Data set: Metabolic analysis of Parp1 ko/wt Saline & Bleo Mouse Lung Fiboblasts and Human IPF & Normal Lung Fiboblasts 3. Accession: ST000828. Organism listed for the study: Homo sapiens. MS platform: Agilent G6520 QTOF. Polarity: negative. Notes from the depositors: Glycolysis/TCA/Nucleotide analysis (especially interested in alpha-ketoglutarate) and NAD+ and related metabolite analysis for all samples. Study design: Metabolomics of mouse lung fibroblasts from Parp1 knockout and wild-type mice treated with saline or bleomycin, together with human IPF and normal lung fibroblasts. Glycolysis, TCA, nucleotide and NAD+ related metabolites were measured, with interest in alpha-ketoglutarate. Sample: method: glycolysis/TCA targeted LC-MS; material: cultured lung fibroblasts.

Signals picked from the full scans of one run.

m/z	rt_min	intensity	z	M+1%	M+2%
962.996	2.84	5.2e2	-	-	-
312.910	2.84	4.6e2	-	-	-
435.147	2.85	7.1e2	-	-	-
258.921	2.87	1.2e3	-	-	-
197.061	2.87	8.9e2	-	-	-
1006.978	2.87	5.8e2	-	-	-
1080.010	2.87	4.8e2	-	-	-
414.109	2.90	9.5e2	-	-	-
251.074	2.90	7.4e2	-	-	-
135.042	2.90	4.7e2	-	-	-
174.990	2.94	9.0e2	-	-	-
253.217	2.94	6.7e2	-	-	-
828.989	2.94	6.4e2	-	-	-
469.943	2.94	5.2e2	-	-	-
210.930	2.95	7.6e2	-	-	-
757.972	2.95	4.8e2	-	-	-
1010.021	2.95	4.6e2	-	-	-
305.078	2.97	8.1e2	-	-	-
994.027	3.02	8.1e2	-	-	-
136.935	3.02	5.1e2	-	-	-
199.169	3.03	6.9e2	-	-	-
116.971	3.05	1.2e3	-	-	-
305.017	3.05	6.7e2	-	-	-
117.017	3.05	5.0e2	-	-	-
1062.016	3.07	9.6e2	-	-	-
330.979	3.07	5.5e2	-	-	-
345.013	3.07	4.8e2	-	-	-
305.249	3.07	4.6e2	-	-	-
269.247	3.08	7.9e2	-	-	-
149.046	3.10	6.1e2	-	-	-
285.039	3.10	6.1e2	-	-	-
249.975	3.12	6.9e2	-	-	-
293.174	3.12	6.0e2	-	-	-
692.972	3.12	4.9e2	-	-	-
858.976	3.12	4.8e2	-	-	-
258.922	3.13	7.9e2	-	-	-
1010.028	3.13	5.0e2	-	-	-
391.018	3.15	1.1e3	-	-	-
130.087	3.15	7.1e2	-	-	-
603.964	3.15	6.4e2	-	-	-
225.079	3.15	4.7e2	-	-	-
258.917	3.17	9.5e2	-	-	-
1034.987	3.17	6.2e2	-	-	-
388.813	3.17	4.6e2	-	-	-
383.222	3.18	8.1e2	-	-	-
314.045	3.18	5.5e2	-	-	-
210.930	3.18	5.4e2	-	-	-
340.994	3.18	5.2e2	-	-	-
417.071	3.20	7.5e2	-	-	-
201.035	3.20	5.1e2	-	-	-
968.991	3.22	5.5e2	-	-	-
984.995	3.22	5.3e2	-	-	-
828.984	3.22	5.0e2	-	-	-
422.985	3.22	4.8e2	-	-	-
347.007	3.23	7.9e2	-	-	-
225.076	3.23	5.6e2	-	-	-
430.122	3.23	5.2e2	-	-	-
435.083	3.25	1.1e3	-	-	-
1062.018	3.25	9.5e2	-	-	-
479.183	3.25	5.4e2	-	-	-
387.017	3.25	5.0e2	-	-	-
116.070	3.27	5.7e2	-	-	-
413.230	3.27	5.2e2	-	-	-
150.935	3.28	6.9e2	-	-	-
113.023	3.30	1.1e3	-	-	-
235.179	3.30	1.0e3	-	-	-
121.036	3.30	9.1e2	-	-	-
211.067	3.30	5.6e2	-	-	-
963.005	3.30	4.7e2	-	-	-
1036.071	3.32	5.0e2	-	-	-
828.995	3.32	4.8e2	-	-	-
391.014	3.33	1.1e3	-	-	-
305.021	3.33	8.0e2	-	-	-
279.231	3.33	5.0e2	-	-	-
340.988	3.33	4.8e2	-	-	-
293.179	3.35	1.0e3	-	-	-
481.961	3.35	4.7e2	-	-	-
142.019	3.37	7.5e2	-	-	-
199.168	3.37	6.5e2	-	-	-
92.929	3.37	4.9e2	-	-	-
312.043	3.38	9.5e2	-	-	-
299.002	3.38	7.4e2	-	-	-
179.055	3.38	5.3e2	-	-	-
349.015	3.40	8.0e2	-	-	-
249.975	3.40	6.1e2	-	-	-
195.810	3.40	5.1e2	-	-	-
375.132	3.42	7.3e2	-	-	-
603.961	3.43	7.3e2	-	-	-
305.244	3.43	5.7e2	-	-	-
1034.985	3.43	5.4e2	-	-	-
469.944	3.43	4.8e2	-	-	-
223.021	3.45	7.4e2	-	-	-
271.085	3.45	6.3e2	-	-	-
315.046	3.45	4.8e2	-	-	-
210.929	3.45	4.7e2	-	-	-
345.010	3.47	4.9e2	-	-	-
121.033	3.48	1.2e3	-	-	-
339.199	3.48	8.8e2	-	-	-
157.084	3.48	6.5e2	-	-	-
430.128	3.48	5.5e2	-	-	-
177.041	3.50	6.9e2	-	-	-
130.087	3.50	6.3e2	-	-	-
181.001	3.52	5.8e2	-	-	-
910.001	3.52	5.2e2	-	-	-
249.973	3.53	5.6e2	-	-	-
897.017	3.55	1.1e3	-	-	-
357.930	3.55	1.1e3	-	-	-
253.217	3.55	1.0e3	-	-	-
314.041	3.55	9.4e2	-	-	-
305.018	3.55	7.7e2	-	-	-
839.999	3.55	4.6e2	-	-	-
149.045	3.57	1.1e3	-	-	-
284.268	3.57	1.1e3	-	-	-
171.101	3.57	9.0e2	-	-	-
183.004	3.57	7.2e2	-	-	-
185.150	3.57	5.6e2	-	-	-
960.972	3.57	5.0e2	-	-	-
197.803	3.57	5.0e2	-	-	-
340.992	3.57	4.8e2	-	-	-
999.024	3.58	6.4e2	-	-	-
449.102	3.58	5.7e2	-	-	-
312.041	3.60	1.0e3	-	-	-
266.151	3.60	7.6e2	-	-	-
258.919	3.60	6.7e2	-	-	-
757.981	3.60	6.0e2	-	-	-
345.012	3.60	5.3e2	-	-	-
593.975	3.60	4.6e2	-	-	-
131.033	3.62	6.5e2	-	-	-
1034.992	3.62	6.3e2	-	-	-
469.945	3.62	5.7e2	-	-	-
130.991	3.62	4.7e2	-	-	-
380.988	3.63	4.6e2	-	-	-
349.016	3.66	8.3e2	-	-	-
179.055	3.66	7.6e2	-	-	-
603.958	3.66	6.9e2	-	-	-
883.995	3.66	5.8e2	-	-	-
151.050	3.68	5.0e2	-	-	-
387.021	3.71	4.9e2	-	-	-
984.988	3.73	6.0e2	-	-	-
197.807	3.73	5.2e2	-	-	-
312.170	3.73	4.7e2	-	-	-
299.002	3.75	7.2e2	-	-	-
171.101	3.75	7.0e2	-	-	-
136.892	3.75	5.4e2	-	-	-
1080.005	3.76	4.8e2	-	-	-
312.045	3.78	9.8e2	-	-	-
858.980	3.78	4.7e2	-	-	-
1006.977	3.83	5.4e2	-	-	-
417.077	3.83	5.3e2	-	-	-
121.035	3.85	9.8e2	-	-	-
174.991	3.86	8.4e2	-	-	-
828.987	3.86	6.6e2	-	-	-
152.933	3.86	5.3e2	-	-	-
909.059	3.86	4.6e2	-	-	-
179.057	3.88	4.9e2	-	-	-
143.033	3.90	7.5e2	-	-	-
417.070	3.95	7.7e2	-	-	-
999.011	3.95	7.0e2	-	-	-
603.962	3.95	6.8e2	-	-	-
469.948	3.95	4.8e2	-	-	-
303.231	4.00	5.3e2	-	-	-
989.006	4.00	5.0e2	-	-	-
137.032	4.01	7.4e2	-	-	-
347.009	4.01	7.0e2	-	-	-
271.087	4.01	6.0e2	-	-	-
430.126	4.01	5.1e2	-	-	-
242.176	4.01	4.6e2	-	-	-
117.017	4.03	7.0e2	-	-	-
250.147	4.03	4.6e2	-	-	-
177.044	4.03	4.6e2	-	-	-
305.018	4.05	9.3e2	-	-	-
435.079	4.05	5.5e2	-	-	-
1034.984	4.05	5.3e2	-	-	-
286.271	4.06	8.8e2	-	-	-
388.816	4.06	5.9e2	-	-	-
495.330	4.06	5.3e2	-	-	-
443.137	4.08	1.1e3	-	-	-
715.967	4.10	7.5e2	-	-	-
509.347	4.10	6.6e2	-	-	-
150.933	4.10	6.3e2	-	-	-
113.022	4.11	1.1e3	-	-	-
319.238	4.11	9.7e2	-	-	-
282.250	4.11	5.7e2	-	-	-
249.146	4.13	9.5e2	-	-	-
311.292	4.13	6.9e2	-	-	-
247.181	4.13	6.8e2	-	-	-
71.014	4.13	6.2e2	-	-	-
201.036	4.13	5.5e2	-	-	-
340.989	4.13	5.5e2	-	-	-
249.150	4.15	8.7e2	-	-	-
191.054	4.15	8.4e2	-	-	-
211.067	4.15	7.2e2	-	-	-
421.220	4.15	5.4e2	-	-	-
312.041	4.16	9.8e2	-	-	-
179.055	4.16	7.1e2	-	-	-
340.994	4.16	5.7e2	-	-	-
469.944	4.16	5.2e2	-	-	-
136.892	4.18	7.4e2	-	-	-
435.087	4.18	6.3e2	-	-	-
1176.232	4.20	7.2e2	-	-	-
303.232	4.20	5.0e2	-	-	-
997.299	4.20	4.7e2	-	-	-
177.038	4.21	7.5e2	-	-	-
430.124	4.21	5.5e2	-	-	-
149.043	4.23	9.4e2	-	-	-
380.988	4.23	5.5e2	-	-	-
715.980	4.24	8.9e2	-	-	-
143.034	4.24	7.5e2	-	-	-
796.018	4.24	6.9e2	-	-	-
417.069	4.26	7.6e2	-	-	-
1080.016	4.26	5.3e2	-	-	-
116.073	4.26	5.1e2	-	-	-
171.102	4.29	8.8e2	-	-	-
135.045	4.29	7.5e2	-	-	-
968.996	4.29	7.4e2	-	-	-
1036.057	4.29	5.5e2	-	-	-
387.016	4.29	4.9e2	-	-	-
263.054	4.31	6.6e2	-	-	-
129.091	4.33	1.1e3	-	-	-
253.216	4.33	7.2e2	-	-	-
1008.004	4.34	1.1e3	-	-	-
305.243	4.34	6.1e2	-	-	-
150.932	4.34	4.7e2	-	-	-
1080.007	4.36	5.4e2	-	-	-
191.053	4.38	9.0e2	-	-	-
337.233	4.38	4.9e2	-	-	-
115.039	4.38	4.8e2	-	-	-
909.993	4.38	4.8e2	-	-	-
1008.005	4.41	1.1e3	-	-	-
286.101	4.41	5.0e2	-	-	-
435.083	4.41	4.9e2	-	-	-
223.019	4.43	8.5e2	-	-	-
312.045	4.43	6.5e2	-	-	-
198.066	4.44	1.2e3	-	-	-
858.983	4.44	5.0e2	-	-	-
249.974	4.48	7.0e2	-	-	-
757.978	4.48	6.6e2	-	-	-
481.963	4.48	6.3e2	-	-	-
1006.977	4.48	5.5e2	-	-	-
243.077	4.49	7.3e2	-	-	-
230.986	4.49	5.3e2	-	-	-
274.051	4.51	5.5e2	-	-	-
469.942	4.51	5.3e2	-	-	-
131.034	4.53	5.6e2	-	-	-
92.927	4.53	4.9e2	-	-	-
994.028	4.54	8.5e2	-	-	-
253.218	4.54	7.8e2	-	-	-
293.176	4.54	6.7e2	-	-	-
138.018	4.56	6.5e2	-	-	-
1010.019	4.56	5.5e2	-	-	-
130.087	4.58	6.5e2	-	-	-
149.043	4.58	6.0e2	-	-	-
211.066	4.58	5.9e2	-	-	-
884.007	4.59	7.4e2	-	-	-
357.934	4.59	6.6e2	-	-	-
340.994	4.59	6.0e2	-	-	-
129.088	4.61	8.7e2	-	-	-
345.006	4.61	7.3e2	-	-	-
984.993	4.61	5.4e2	-	-	-
177.038	4.63	6.5e2	-	-	-
357.929	4.63	6.2e2	-	-	-
191.053	4.64	5.5e2	-	-	-
269.244	4.66	8.0e2	-	-	-
274.052	4.66	5.4e2	-	-	-
715.973	4.68	7.5e2	-	-	-
136.889	4.68	7.4e2	-	-	-
239.126	4.68	7.3e2	-	-	-
882.022	4.68	5.1e2	-	-	-
469.945	4.68	4.8e2	-	-	-
305.020	4.69	8.5e2	-	-	-
223.021	4.69	7.5e2	-	-	-
239.129	4.71	5.5e2	-	-	-
386.814	4.73	5.3e2	-	-	-
213.187	4.73	4.8e2	-	-	-
435.083	4.78	9.2e2	-	-	-
177.042	4.78	6.9e2	-	-	-
152.932	4.78	5.5e2	-	-	-
447.131	4.78	5.5e2	-	-	-
285.264	4.78	4.9e2	-	-	-
999.016	4.79	7.5e2	-	-	-
174.954	4.79	6.4e2	-	-	-
709.939	4.79	6.2e2	-	-	-
481.964	4.81	7.3e2	-	-	-
969.004	4.81	6.4e2	-	-	-
228.203	4.82	6.1e2	-	-	-
1034.987	4.82	6.0e2	-	-	-
262.059	4.82	5.2e2	-	-	-
279.232	4.82	4.8e2	-	-	-
984.996	4.84	6.1e2	-	-	-
235.180	4.86	9.3e2	-	-	-
796.015	4.87	6.3e2	-	-	-
994.040	4.87	6.0e2	-	-	-
262.064	4.87	5.4e2	-	-	-
271.088	4.89	6.6e2	-	-	-
211.066	4.89	5.7e2	-	-	-
274.048	4.91	7.9e2	-	-	-
213.183	4.91	6.6e2	-	-	-
185.153	4.92	6.0e2	-	-	-
380.986	4.92	5.9e2	-	-	-
1043.040	4.92	5.1e2	-	-	-
299.001	4.94	8.6e2	-	-	-
312.908	4.94	6.2e2	-	-	-
593.977	4.94	5.3e2	-	-	-
286.104	4.94	4.8e2	-	-	-
332.918	4.96	5.1e2	-	-	-
709.937	4.96	5.1e2	-	-	-
345.089	4.97	5.6e2	-	-	-
274.051	4.97	5.0e2	-	-	-
780.026	4.99	1.0e3	-	-	-
171.101	4.99	8.3e2	-	-	-
152.933	4.99	5.9e2	-	-	-
969.002	4.99	5.8e2	-	-	-
194.905	5.01	7.0e2	-	-	-
299.258	5.01	6.2e2	-	-	-
135.048	5.01	6.0e2	-	-	-
305.015	5.02	8.5e2	-	-	-
142.019	5.02	5.1e2	-	-	-
174.987	5.04	6.5e2	-	-	-
225.080	5.06	7.6e2	-	-	-
271.082	5.06	6.6e2	-	-	-
150.038	5.07	6.5e2	-	-	-
280.976	5.07	5.4e2	-	-	-
210.931	5.09	1.0e3	-	-	-
603.958	5.09	7.8e2	-	-	-
177.040	5.09	6.1e2	-	-	-
1036.075	5.09	5.8e2	-	-	-
235.179	5.11	7.1e2	-	-	-
305.247	5.11	5.5e2	-	-	-
249.972	5.12	6.4e2	-	-	-
136.891	5.12	5.8e2	-	-	-
209.936	5.12	5.1e2	-	-	-
1006.970	5.12	4.8e2	-	-	-
897.015	5.14	8.2e2	-	-	-
989.010	5.14	5.1e2	-	-	-
116.971	5.16	1.2e3	-	-	-
171.101	5.16	8.7e2	-	-	-
286.911	5.16	4.8e2	-	-	-
211.136	5.16	4.7e2	-	-	-
200.173	5.17	6.5e2	-	-	-
271.087	5.17	5.7e2	-	-	-
994.033	5.19	6.3e2	-	-	-
1043.043	5.19	4.7e2	-	-	-
329.096	5.22	5.2e2	-	-	-
118.970	5.24	4.7e2	-	-	-
449.100	5.26	5.7e2	-	-	-
250.040	5.26	5.4e2	-	-	-
263.052	5.27	1.1e3	-	-	-
982.291	5.27	7.1e2	-	-	-
101.025	5.27	5.8e2	-	-	-
116.074	5.27	5.1e2	-	-	-
417.071	5.29	8.7e2	-	-	-
305.245	5.29	6.6e2	-	-	-
345.086	5.29	6.0e2	-	-	-
211.131	5.29	5.7e2	-	-	-
435.082	5.32	1.1e3	-	-	-
185.152	5.32	6.8e2	-	-	-
115.040	5.32	5.7e2	-	-	-
1006.990	5.32	4.9e2	-	-	-
274.051	5.34	8.2e2	-	-	-
969.003	5.34	6.3e2	-	-	-
388.814	5.34	5.1e2	-	-	-
867.000	5.34	4.6e2	-	-	-
211.063	5.37	6.4e2	-	-	-
211.135	5.37	6.0e2	-	-	-
174.954	5.37	5.9e2	-	-	-
262.061	5.39	7.0e2	-	-	-
365.028	5.40	5.2e2	-	-	-
293.174	5.44	8.6e2	-	-	-
1040.321	5.44	8.1e2	-	-	-
151.050	5.44	7.0e2	-	-	-
286.914	5.44	6.0e2	-	-	-
293.179	5.45	6.6e2	-	-	-
330.918	5.47	1.1e3	-	-	-
357.928	5.47	7.3e2	-	-	-
332.916	5.47	5.6e2	-	-	-
417.068	5.49	7.5e2	-	-	-
709.940	5.49	6.2e2	-	-	-
1005.008	5.49	5.7e2	-	-	-
187.097	5.49	5.4e2	-	-	-
858.972	5.49	4.7e2	-	-	-
884.004	5.50	5.5e2	-	-	-
253.216	5.52	9.3e2	-	-	-
313.037	5.52	7.0e2	-	-	-
194.902	5.52	5.8e2	-	-	-
130.085	5.52	4.8e2	-	-	-
429.119	5.54	4.6e2	-	-	-
299.005	5.55	7.1e2	-	-	-
177.038	5.57	6.1e2	-	-	-
989.017	5.59	5.0e2	-	-	-
325.005	5.59	4.8e2	-	-	-
199.168	5.60	1.1e3	-	-	-
130.088	5.60	6.1e2	-	-	-
288.911	5.60	5.1e2	-	-	-
984.983	5.60	4.8e2	-	-	-
293.177	5.62	9.4e2	-	-	-
174.990	5.62	6.8e2	-	-	-
313.042	5.62	6.0e2	-	-	-
142.020	5.62	4.6e2	-	-	-
286.909	5.64	6.5e2	-	-	-
171.102	5.65	9.3e2	-	-	-
